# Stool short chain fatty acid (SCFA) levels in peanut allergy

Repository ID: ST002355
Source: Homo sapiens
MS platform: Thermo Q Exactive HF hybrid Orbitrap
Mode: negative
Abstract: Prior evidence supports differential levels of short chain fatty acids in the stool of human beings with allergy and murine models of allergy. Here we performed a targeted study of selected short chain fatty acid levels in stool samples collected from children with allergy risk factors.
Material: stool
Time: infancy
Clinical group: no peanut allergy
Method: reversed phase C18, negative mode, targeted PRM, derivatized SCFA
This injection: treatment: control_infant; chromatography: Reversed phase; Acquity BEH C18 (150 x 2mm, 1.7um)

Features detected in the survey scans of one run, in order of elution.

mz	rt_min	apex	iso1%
220.9129	10.77	5.5e3	-
436.1020	10.78	6.2e3	-
180.9305	10.78	8.0e3	-
333.9707	10.79	5.4e3	-
482.2055	10.80	9.9e3	-
389.1304	10.80	6.4e3	-
447.1445	10.81	5.7e3	-
372.1400	10.81	5.3e3	-
386.1115	10.82	2.2e4	28
369.1212	10.82	2.1e4	-
483.3340	10.82	7.6e3	-
359.0925	10.82	9.0e3	-
323.1155	10.83	1.6e4	-
188.0350	10.83	9.8e3	-
184.9164	10.83	2.8e4	-
343.0803	10.83	1.5e4	-
339.9123	10.83	1.0e4	-
341.0646	10.83	5.9e3	-
174.9143	10.84	1.9e4	-
190.9468	10.84	1.1e4	-
299.0638	10.84	1.7e4	-
273.0636	10.84	1.5e4	-
272.0450	10.84	1.5e4	-
347.1003	10.84	1.4e4	-
254.8924	10.84	5.4e3	-
336.0594	10.84	5.3e3	-
235.8619	10.85	1.3e4	-
378.1680	10.85	1.1e4	-
182.9212	10.85	1.3e4	-
255.1216	10.85	5.3e3	-
187.1336	10.86	1.7e4	-
305.1189	10.86	1.1e4	-
309.8706	10.86	6.2e3	-
351.1246	10.86	1.6e4	-
174.9976	10.86	1.5e4	-
356.2298	10.86	8.1e3	-
181.0161	10.86	7.5e3	-
278.1342	10.88	3.4e4	15
324.1399	10.88	3.0e4	13
215.0098	10.88	3.0e4	-
341.1300	10.88	2.3e4	-
314.1112	10.88	9.6e3	-
339.9124	10.88	9.4e3	-
464.2774	10.88	7.0e3	-
174.9955	10.88	1.3e4	-
358.2455	10.88	5.3e3	-
274.0476	10.89	6.6e3	-
482.2056	10.90	9.3e3	-
196.9467	10.90	7.8e3	-
379.2346	10.90	6.0e3	-
275.1154	10.90	6.2e3	-
321.1210	10.90	6.0e3	-
333.1304	10.92	6.2e3	-
265.1426	10.92	2.4e4	-
378.1679	10.92	5.4e3	-
327.1641	10.93	1.1e4	-
333.1372	10.93	8.7e3	-
196.9466	10.93	7.0e3	-
339.9123	10.94	8.0e3	-
339.9119	10.96	7.7e3	-
437.2919	10.96	6.7e3	-
